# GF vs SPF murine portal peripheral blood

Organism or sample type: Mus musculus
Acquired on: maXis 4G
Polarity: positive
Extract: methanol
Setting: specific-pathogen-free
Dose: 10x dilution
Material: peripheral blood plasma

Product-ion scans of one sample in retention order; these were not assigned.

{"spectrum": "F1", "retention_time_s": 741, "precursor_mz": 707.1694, "peaks": [[113.0640, 251], [137.0590, 273], [146.9422, 302], [165.1663, 323], [184.0755, 611], [225.0595, 331], [226.0403, 496], [243.9581, 323], [255.2686, 259], [261.1114, 273], [271.9727, 266], [281.1000, 251], [299.0682, 489], [301.0673, 510], [319.1750, 331], [325.9890, 280], [341.0271, 266], [353.9621, 302], [357.0712, 618], [358.0848, 273], [359.0257, 345], [371.0995, 898], [373.1029, 991], [410.7444, 266], [414.1876, 280], [429.0889, 381], [450.1288, 259], [579.9789, 682], [617.4929, 618], [647.4585, 266], [666.1290, 273], [687.5576, 280], [694.9745, 266], [705.5228, 424], [705.5778, 331], [707.1687, 10000]]}

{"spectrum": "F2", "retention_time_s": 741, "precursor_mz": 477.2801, "peaks": [[95.0863, 734], [100.0845, 463], [115.9676, 798], [121.0119, 1085], [129.0247, 494], [137.0578, 686], [143.0719, 526], [156.0398, 542], [157.0851, 542], [159.0171, 431], [167.0353, 654], [173.0138, 479], [183.1773, 415], [194.9946, 654], [223.0966, 494], [243.0887, 606], [271.1068, 415], [302.8956, 463], [305.1038, 431], [308.1616, 479], [311.1138, 526], [363.8294, 431], [375.8836, 494], [385.1611, 494], [387.2499, 542], [389.1175, 574], [403.2807, 494], [405.2323, 638], [433.2951, 750], [433.3300, 526], [441.1377, 446], [458.3852, 542], [475.2384, 670], [475.3029, 861], [475.3987, 989], [477.2845, 10000]]}

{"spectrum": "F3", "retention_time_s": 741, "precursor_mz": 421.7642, "peaks": [[83.0847, 3333], [85.1052, 7207], [86.1042, 3604], [92.0619, 3784], [108.0568, 3333], [124.0770, 4324], [137.0608, 3513], [151.0070, 3875], [153.0180, 3965], [154.9911, 3604], [164.0203, 3604], [170.9935, 3513], [175.9960, 3423], [184.0747, 9189], [191.0039, 3333], [191.0704, 3694], [198.0219, 3784], [199.0077, 4685], [200.8710, 3333], [200.9933, 3784], [223.0617, 7119], [225.0447, 5674], [244.9317, 3965], [245.0729, 6938], [275.0288, 3333], [281.1576, 4055], [324.9754, 3784], [331.2527, 5586], [335.1907, 3694], [337.1665, 10000], [337.8031, 3784], [339.1602, 3784], [366.7296, 4956], [392.7230, 3423], [419.2936, 3423], [421.7582, 3965]]}

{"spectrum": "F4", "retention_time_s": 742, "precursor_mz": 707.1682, "peaks": [[181.1647, 135], [205.1263, 143], [223.0652, 559], [225.0452, 273], [225.0664, 238], [226.0448, 405], [266.9980, 243], [268.9783, 154], [281.0553, 162], [283.0571, 297], [298.0820, 257], [299.0680, 319], [301.0632, 281], [325.9838, 213], [343.0091, 202], [355.0638, 294], [356.0771, 224], [357.0704, 518], [358.0660, 332], [361.0238, 194], [365.1647, 159], [371.0987, 170], [372.1085, 192], [373.1015, 540], [374.1080, 246], [375.0935, 175], [429.0857, 205], [431.0874, 189], [446.1239, 140], [447.1347, 200], [448.1156, 186], [521.1463, 186], [579.9766, 257], [626.9373, 132], [705.4816, 216], [707.1663, 10000]]}

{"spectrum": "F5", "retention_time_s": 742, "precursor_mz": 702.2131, "peaks": [[147.0658, 1259], [149.0464, 3901], [167.0570, 2084], [207.0327, 3367], [208.0343, 1473], [223.0653, 9404], [225.0444, 6694], [226.0474, 1919], [250.9676, 1131], [265.0203, 1296], [267.0034, 3164], [267.9976, 1194], [281.0514, 8589], [282.0476, 1741], [285.0101, 5513], [286.0106, 1220], [297.0827, 2947], [299.0639, 7280], [300.0665, 2593], [301.0597, 1931], [341.0178, 1703], [342.9985, 1259], [355.0707, 8247], [356.0725, 4727], [357.0720, 1588], [359.0305, 5322], [360.0293, 1931], [371.1035, 10000], [372.1036, 5298], [373.0994, 2377], [429.0863, 5552], [430.0884, 1842], [445.1186, 5859], [446.1245, 1804], [698.4293, 1969], [700.4200, 1207]]}

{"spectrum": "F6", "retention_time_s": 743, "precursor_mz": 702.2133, "peaks": [[123.0830, 855], [149.0472, 2349], [207.0320, 3125], [223.0623, 3950], [225.0431, 5708], [226.0412, 1244], [227.0411, 1742], [265.0166, 840], [267.0001, 3872], [268.9912, 1851], [281.0500, 2769], [282.0556, 948], [283.0355, 1322], [283.0495, 1447], [284.0289, 995], [285.0113, 5225], [297.0797, 3296], [298.0808, 1431], [299.0622, 4355], [300.0687, 1742], [315.0939, 1198], [341.0185, 1120], [355.0701, 5679], [356.0740, 1772], [357.0711, 2893], [359.0267, 3965], [360.0369, 2178], [371.1032, 10000], [372.1008, 2629], [429.0910, 2395], [445.1218, 6001], [446.1198, 1680], [447.1159, 1758], [461.3273, 886], [698.4153, 4028], [699.4166, 1166]]}

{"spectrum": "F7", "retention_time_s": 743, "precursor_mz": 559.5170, "peaks": [[121.0673, 370], [133.1021, 233], [140.9632, 205], [149.0981, 199], [173.1055, 260], [183.0635, 212], [190.9576, 199], [191.9984, 219], [195.0979, 493], [207.1006, 246], [240.1058, 199], [253.1109, 205], [263.0737, 219], [266.7653, 226], [282.2784, 1109], [297.1301, 212], [304.1702, 226], [310.3058, 349], [327.1367, 260], [327.2350, 212], [338.3408, 205], [383.0278, 274], [393.3134, 246], [403.2414, 233], [403.3176, 377], [412.2085, 205], [425.2666, 226], [459.3743, 219], [478.3570, 274], [513.9272, 205], [531.0079, 281], [556.0611, 274], [556.4533, 219], [557.2850, 363], [557.4277, 233], [559.5168, 10000]]}

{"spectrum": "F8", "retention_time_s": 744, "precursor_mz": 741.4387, "peaks": [[107.0891, 432], [184.0741, 1716], [199.0555, 612], [207.0346, 552], [207.1052, 468], [213.1505, 504], [263.2046, 468], [272.1183, 480], [282.1089, 516], [299.0657, 924], [301.0740, 612], [302.1750, 468], [315.1713, 600], [342.0936, 468], [365.1916, 444], [391.1944, 432], [400.1551, 444], [415.0331, 444], [423.2466, 432], [435.7995, 432], [447.3489, 456], [468.2657, 504], [478.9653, 420], [480.3228, 732], [502.3281, 528], [503.0781, 480], [580.8438, 468], [627.4418, 480], [633.4990, 540], [663.0649, 444], [694.3654, 444], [719.0494, 540], [722.6210, 456], [738.3987, 624], [739.3882, 876], [741.4418, 10000]]}

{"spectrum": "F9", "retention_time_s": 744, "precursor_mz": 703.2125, "peaks": [[97.0995, 1384], [149.0453, 3115], [153.0583, 1461], [184.0719, 2423], [207.0360, 1808], [209.0345, 2000], [223.0628, 10000], [224.0631, 2230], [227.0380, 1538], [237.1634, 1500], [240.0964, 1769], [251.1781, 1577], [255.1273, 1577], [267.0022, 2578], [267.1248, 1423], [281.0542, 3845], [283.0310, 1962], [285.0047, 3691], [287.0084, 2769], [299.0620, 7002], [324.9912, 2230], [355.0703, 9307], [356.0729, 2192], [357.0648, 3040], [359.0337, 3115], [371.1009, 7578], [372.1063, 3269], [438.8907, 1500], [503.1035, 1500], [579.9763, 2307], [587.5416, 1769], [618.9168, 1500], [699.4241, 2732], [700.4135, 2384], [701.3330, 1731], [701.5607, 1500]]}

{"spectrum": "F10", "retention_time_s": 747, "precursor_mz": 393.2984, "peaks": [[95.0875, 788], [115.9680, 809], [123.0424, 831], [131.0020, 1006], [133.9312, 657], [137.0586, 744], [140.1177, 744], [149.0260, 2231], [155.0989, 744], [168.0707, 525], [169.0526, 613], [184.0757, 2517], [185.0135, 591], [223.0830, 591], [223.1353, 591], [224.9474, 503], [225.0700, 831], [250.1073, 875], [250.2668, 569], [252.0094, 613], [261.9466, 788], [264.2692, 613], [273.0395, 481], [281.1625, 722], [282.8807, 809], [302.9661, 591], [304.2377, 503], [305.1146, 788], [309.9195, 657], [333.2126, 1006], [363.1306, 1292], [367.2028, 635], [379.3193, 1006], [391.2134, 481], [391.2490, 788], [393.2985, 10000]]}

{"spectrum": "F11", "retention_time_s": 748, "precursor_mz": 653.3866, "peaks": [[95.0857, 266], [97.1040, 352], [123.0413, 313], [123.0830, 366], [147.0027, 206], [163.0680, 220], [163.9704, 226], [179.1001, 220], [181.0880, 392], [183.0667, 240], [184.0692, 432], [185.0178, 220], [201.0770, 240], [211.9956, 313], [223.0567, 293], [229.0405, 246], [249.0401, 246], [265.1904, 273], [267.0806, 266], [279.1504, 326], [282.2845, 299], [283.2887, 432], [339.1438, 213], [341.3256, 226], [425.1690, 326], [426.2091, 220], [441.2128, 246], [444.1308, 253], [485.1452, 253], [520.4373, 260], [541.2779, 220], [590.2681, 240], [650.4807, 240], [651.3861, 399], [651.5441, 240], [653.3840, 10000]]}

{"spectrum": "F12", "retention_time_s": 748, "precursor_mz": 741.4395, "peaks": [[91.0749, 399], [121.0997, 734], [123.0427, 906], [137.1418, 335], [138.0648, 489], [155.0344, 389], [167.0580, 326], [171.0272, 462], [180.9820, 326], [184.0747, 326], [187.0491, 335], [192.9975, 326], [196.9776, 371], [207.0300, 381], [225.1094, 408], [229.0065, 643], [237.1062, 326], [255.9812, 335], [264.2841, 335], [283.0349, 317], [299.0659, 788], [337.1047, 344], [341.1262, 381], [415.0367, 489], [445.2516, 362], [473.4398, 381], [496.8465, 526], [502.2705, 408], [515.2228, 326], [518.8504, 335], [559.4384, 444], [648.7569, 326], [669.3566, 353], [670.3661, 526], [737.6338, 335], [741.4433, 10000]]}

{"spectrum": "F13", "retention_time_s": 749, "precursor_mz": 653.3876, "peaks": [[101.0751, 313], [109.1007, 657], [139.0795, 381], [163.0711, 246], [169.0907, 269], [170.0646, 276], [171.0583, 284], [177.9946, 276], [181.0798, 246], [184.0739, 254], [209.0820, 261], [211.0983, 351], [229.1116, 373], [251.1359, 336], [257.1364, 448], [261.1467, 261], [271.1251, 298], [315.1396, 298], [315.1740, 246], [331.0810, 298], [335.1824, 276], [356.3158, 246], [357.1497, 284], [424.2190, 246], [489.4089, 254], [548.0291, 313], [568.9858, 306], [581.7894, 254], [582.2926, 298], [591.2498, 321], [595.3916, 269], [633.3657, 246], [637.6470, 269], [646.4776, 254], [651.4014, 269], [653.3873, 10000]]}

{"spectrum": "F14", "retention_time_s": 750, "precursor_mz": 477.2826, "peaks": [[83.0854, 591], [111.0767, 429], [115.0560, 577], [124.0564, 577], [137.0113, 456], [171.0140, 872], [172.0164, 443], [177.0947, 591], [191.0039, 443], [197.0814, 429], [201.0644, 604], [214.0038, 725], [214.0522, 617], [242.9594, 429], [257.3110, 443], [261.8906, 591], [278.0266, 752], [282.0994, 429], [283.1708, 550], [293.1394, 416], [294.2110, 456], [294.9948, 550], [319.1504, 470], [320.2143, 497], [363.1703, 443], [364.1726, 483], [407.9883, 537], [417.4119, 416], [419.2385, 429], [420.1447, 712], [444.1358, 416], [449.7107, 537], [461.2592, 483], [475.2903, 617], [475.4082, 1771], [477.2823, 10000]]}

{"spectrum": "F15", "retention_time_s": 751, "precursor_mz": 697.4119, "peaks": [[97.1030, 255], [175.1113, 271], [179.0006, 271], [181.0852, 301], [183.0604, 301], [193.0141, 503], [195.1088, 353], [198.0294, 278], [199.0991, 278], [209.0375, 248], [209.0710, 255], [210.9981, 293], [215.0195, 248], [225.0411, 331], [227.0894, 263], [227.1246, 263], [257.1367, 271], [285.1371, 278], [307.2792, 383], [339.1792, 301], [345.0683, 301], [372.2217, 263], [465.2719, 331], [529.2267, 255], [537.6617, 301], [539.1489, 263], [566.0794, 271], [626.3116, 285], [675.6007, 293], [693.6032, 541], [694.3967, 361], [694.6347, 331], [695.3132, 263], [695.5541, 285], [695.6180, 271], [697.4116, 10000]]}

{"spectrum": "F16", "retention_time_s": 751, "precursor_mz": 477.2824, "peaks": [[89.0583, 428], [121.0138, 625], [122.0152, 592], [122.9931, 362], [123.0439, 362], [125.0962, 406], [131.0013, 482], [137.0124, 899], [139.0342, 373], [142.9760, 537], [153.0025, 1316], [181.1271, 450], [201.0525, 482], [209.0856, 373], [210.9934, 395], [211.0956, 439], [229.0000, 428], [237.1084, 417], [261.1744, 395], [262.8219, 636], [282.0139, 461], [283.2831, 395], [285.1220, 461], [321.1700, 395], [348.1959, 570], [363.1628, 504], [369.0116, 439], [387.0575, 395], [391.1371, 395], [416.9906, 570], [421.2371, 515], [428.8545, 526], [437.9919, 406], [474.4501, 417], [475.4013, 1294], [477.2849, 10000]]}

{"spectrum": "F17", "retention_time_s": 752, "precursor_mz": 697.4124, "peaks": [[89.0639, 311], [97.0659, 376], [111.1148, 294], [119.0050, 270], [123.0427, 751], [166.0952, 294], [183.0681, 302], [213.0027, 384], [219.0227, 482], [237.1149, 302], [267.9977, 294], [271.1531, 441], [272.1548, 278], [281.0546, 368], [287.1026, 302], [299.0623, 531], [305.1671, 359], [310.1443, 327], [317.9385, 294], [319.1425, 359], [331.1749, 457], [337.1241, 359], [395.0227, 311], [399.1907, 392], [472.3255, 359], [520.2208, 425], [631.9893, 376], [641.5906, 294], [675.6008, 678], [693.6223, 686], [694.4503, 343], [694.6339, 457], [695.3383, 319], [695.5720, 596], [695.6239, 294], [697.4124, 10000]]}

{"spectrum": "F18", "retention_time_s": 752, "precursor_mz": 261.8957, "peaks": [[103.0461, 5334], [113.0604, 7112], [123.9664, 7560], [139.1040, 4225], [161.0850, 6892], [167.0169, 8890], [178.1309, 5114], [184.2245, 3556], [191.8742, 8890], [191.9494, 7333], [194.0195, 9338], [194.8689, 4669], [194.9978, 6223], [212.8796, 6447], [219.1033, 8001], [232.9957, 9559], [233.8721, 4669], [235.9183, 9111], [247.8923, 2889], [251.9154, 5779], [260.1735, 8670], [261.8994, 10000]]}

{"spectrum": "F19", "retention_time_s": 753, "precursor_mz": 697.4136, "peaks": [[101.0724, 294], [111.0771, 324], [123.0434, 384], [155.0303, 249], [163.0164, 271], [163.1515, 256], [179.0119, 384], [186.1251, 264], [197.0846, 459], [200.1025, 339], [215.1225, 294], [223.0060, 414], [241.2214, 249], [251.0014, 286], [257.1403, 256], [283.3259, 271], [304.1148, 249], [307.2852, 279], [310.8466, 256], [329.1523, 271], [359.2008, 294], [367.2025, 286], [424.2597, 271], [425.2487, 256], [559.5157, 504], [560.5245, 550], [612.5813, 279], [639.3965, 331], [665.7352, 279], [666.8380, 482], [675.5994, 264], [676.6038, 587], [681.5773, 249], [694.4772, 301], [694.5978, 422], [697.4130, 10000]]}

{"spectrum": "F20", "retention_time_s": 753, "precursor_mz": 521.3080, "peaks": [[99.0462, 307], [111.0417, 361], [122.1024, 343], [146.0136, 388], [153.0545, 298], [166.0908, 334], [167.1071, 307], [184.1070, 298], [207.0350, 343], [211.0951, 325], [216.0084, 325], [225.0589, 298], [238.1080, 325], [242.8131, 298], [248.1330, 533], [262.9983, 343], [265.1053, 352], [277.1743, 379], [279.1223, 298], [294.1333, 416], [294.3068, 434], [331.1351, 370], [334.0923, 316], [338.9499, 325], [339.2845, 443], [344.9819, 334], [349.0872, 370], [387.2009, 325], [391.2048, 316], [432.2868, 370], [434.3351, 325], [435.2998, 723], [506.4996, 361], [519.3353, 732], [519.5579, 307], [521.3066, 10000]]}

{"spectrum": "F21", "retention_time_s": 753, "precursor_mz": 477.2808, "peaks": [[85.0700, 465], [85.0994, 515], [90.9523, 503], [93.0711, 427], [111.0829, 553], [111.1190, 414], [123.0462, 528], [130.9366, 452], [154.0014, 465], [155.0198, 917], [171.0254, 452], [179.0673, 591], [180.9960, 452], [181.0812, 817], [189.0019, 402], [189.0276, 477], [194.0893, 465], [198.9922, 515], [204.2388, 414], [207.1466, 666], [245.0452, 515], [251.0486, 691], [251.0866, 414], [267.1426, 414], [287.1793, 414], [291.1237, 414], [337.1200, 452], [363.1772, 842], [419.2373, 490], [424.1803, 741], [428.4162, 503], [432.2760, 666], [433.0091, 528], [475.2838, 628], [475.4146, 1621], [477.2839, 10000]]}

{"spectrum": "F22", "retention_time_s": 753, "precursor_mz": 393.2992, "peaks": [[81.0220, 815], [123.0845, 692], [174.9721, 889], [176.9852, 790], [194.9768, 617], [208.0687, 642], [213.0600, 568], [217.9839, 667], [221.9470, 543], [225.0382, 543], [227.0213, 568], [234.9787, 617], [239.0573, 568], [264.2617, 642], [289.2484, 815], [293.0199, 716], [294.1749, 741], [299.0192, 815], [302.8247, 1407], [311.8917, 963], [312.0349, 765], [321.3312, 815], [331.1912, 642], [333.1665, 617], [333.2008, 1333], [336.8225, 765], [350.2950, 889], [367.7602, 1086], [375.1754, 938], [377.2521, 1185], [378.2658, 1210], [389.1298, 765], [391.1586, 864], [391.2177, 988], [391.2505, 741], [393.2945, 10000]]}

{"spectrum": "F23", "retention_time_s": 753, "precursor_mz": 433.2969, "peaks": [[104.1104, 1392], [133.0302, 1198], [137.0082, 1360], [140.0691, 1295], [173.0127, 1230], [179.0029, 1101], [181.0010, 1230], [183.1013, 1586], [184.0099, 1328], [184.0743, 3788], [185.0052, 1230], [186.8893, 1554], [191.1467, 1328], [194.9917, 1522], [195.1020, 1295], [196.9821, 1456], [197.0121, 2492], [197.0736, 1360], [199.0056, 2849], [209.0818, 1424], [211.2090, 1101], [222.9655, 1328], [230.8775, 1554], [233.0444, 1230], [237.1415, 1101], [264.2720, 1198], [281.1101, 2687], [308.9712, 1165], [321.9894, 1360], [343.1983, 1230], [376.3055, 1328], [393.3088, 1295], [395.3197, 1490], [403.3203, 1165], [409.2996, 1101], [433.2969, 10000]]}

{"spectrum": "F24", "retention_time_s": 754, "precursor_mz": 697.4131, "peaks": [[85.0293, 289], [95.0762, 230], [111.0437, 331], [121.1028, 224], [122.1101, 236], [123.0814, 242], [147.0830, 313], [177.0877, 342], [181.0815, 248], [187.1091, 277], [193.0902, 461], [195.1141, 230], [224.9122, 277], [232.0888, 266], [315.1760, 384], [325.1408, 342], [329.1502, 254], [350.2604, 266], [379.2060, 272], [506.3921, 277], [529.4613, 224], [543.2690, 224], [559.2449, 230], [627.0015, 360], [657.6080, 260], [658.4390, 254], [660.2570, 242], [676.5970, 254], [682.9874, 224], [683.1032, 224], [693.5154, 236], [693.6133, 425], [694.4377, 236], [694.6168, 354], [695.6021, 425], [697.4126, 10000]]}

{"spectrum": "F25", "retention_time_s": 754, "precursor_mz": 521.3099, "peaks": [[109.1010, 342], [114.0618, 315], [119.0880, 324], [120.9866, 425], [121.0587, 416], [123.1179, 388], [125.0247, 416], [133.9746, 315], [135.0811, 333], [163.0696, 315], [179.1049, 342], [183.9990, 463], [184.0733, 333], [200.0291, 333], [213.0740, 342], [219.9124, 416], [223.0641, 666], [230.9364, 342], [235.1068, 379], [237.0590, 333], [239.0916, 324], [251.0863, 333], [262.1998, 361], [299.0606, 620], [306.7821, 379], [333.1673, 324], [345.1551, 324], [348.7343, 324], [379.1486, 333], [424.0266, 342], [434.2774, 398], [447.2876, 453], [461.0234, 370], [479.3852, 370], [519.2428, 573], [521.3075, 10000]]}

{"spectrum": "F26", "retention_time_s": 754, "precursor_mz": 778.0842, "peaks": [[83.0859, 930], [141.9810, 884], [146.9796, 1279], [149.9508, 930], [150.1419, 1395], [172.0205, 861], [184.0764, 2720], [192.0709, 1093], [206.0567, 1186], [214.1859, 977], [222.9351, 861], [225.9346, 1326], [235.9747, 1000], [243.9476, 1442], [266.9997, 1163], [285.0122, 1814], [289.0201, 861], [330.2852, 953], [357.1546, 1209], [383.1738, 953], [444.9774, 907], [475.4081, 1279], [495.1559, 907], [497.2311, 1093], [500.0186, 861], [589.4764, 930], [593.2696, 1116], [599.4996, 1209], [641.5860, 1907], [642.5723, 1070], [693.9890, 10000], [736.0320, 2465], [744.7762, 930], [746.0228, 1070], [774.5957, 1698], [775.6044, 1209]]}

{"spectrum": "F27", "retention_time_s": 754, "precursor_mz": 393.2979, "peaks": [[80.9519, 717], [82.9456, 630], [99.0842, 717], [118.9670, 717], [121.0637, 848], [131.0069, 848], [135.1159, 1044], [149.0277, 761], [167.0340, 782], [177.0820, 544], [184.0744, 2108], [191.0659, 870], [194.9650, 587], [197.0578, 696], [198.0876, 826], [221.1069, 609], [225.1162, 1044], [233.0125, 739], [238.0705, 565], [245.9946, 1434], [251.0462, 739], [251.1257, 1913], [263.0148, 696], [264.2721, 870], [265.1009, 652], [281.1428, 696], [283.9636, 739], [301.0598, 891], [315.1588, 587], [319.1851, 609], [340.3588, 1456], [386.2924, 674], [391.1960, 826], [391.2387, 1239], [391.3596, 565], [393.2972, 10000]]}

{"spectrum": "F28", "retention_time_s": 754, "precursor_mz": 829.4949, "peaks": [[107.0864, 1284], [123.0400, 1493], [125.0011, 1284], [132.9886, 1423], [175.1538, 1875], [184.0739, 7188], [185.0795, 2605], [186.0806, 1459], [196.9709, 1423], [204.1102, 1284], [213.0924, 1562], [253.1030, 1354], [320.2502, 1389], [323.1363, 1493], [336.3362, 1284], [343.2611, 1459], [366.1934, 1320], [368.9669, 1459], [377.2003, 1597], [393.2160, 1493], [415.7084, 1354], [422.2548, 1284], [460.8461, 1666], [467.2631, 1459], [497.2297, 2257], [533.4091, 1459], [561.0803, 1284], [565.0262, 1250], [657.3912, 1459], [689.3327, 1389], [788.5773, 1389], [825.6502, 2222], [825.7222, 1250], [827.6328, 1771], [827.7191, 1389], [829.5017, 10000]]}

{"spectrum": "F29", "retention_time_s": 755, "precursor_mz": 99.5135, "peaks": [[79.9990, 365], [88.0044, 6421], [89.0034, 3093], [90.9374, 414], [97.0109, 10000], [98.0090, 5688]]}

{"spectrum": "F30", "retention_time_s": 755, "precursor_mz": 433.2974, "peaks": [[85.1041, 2106], [95.0114, 2106], [95.0492, 2106], [97.0685, 2164], [125.0058, 2223], [125.0584, 2866], [137.0629, 2456], [142.0542, 3335], [164.9000, 1989], [164.9866, 4036], [165.9868, 4620], [180.0018, 3216], [180.9805, 6433], [181.0070, 3157], [184.0725, 6141], [190.9059, 2164], [193.0853, 3041], [194.9986, 10000], [195.9923, 2925], [196.9754, 2106], [196.9946, 3100], [197.0159, 4387], [230.9922, 2574], [249.0104, 2164], [252.0982, 2164], [281.1094, 2866], [294.1352, 2106], [315.1286, 2164], [322.2112, 2399], [342.1853, 2515], [380.0171, 3041], [389.2727, 2456], [398.2808, 4620], [405.7689, 2106], [417.2769, 2399], [431.1865, 2280]]}
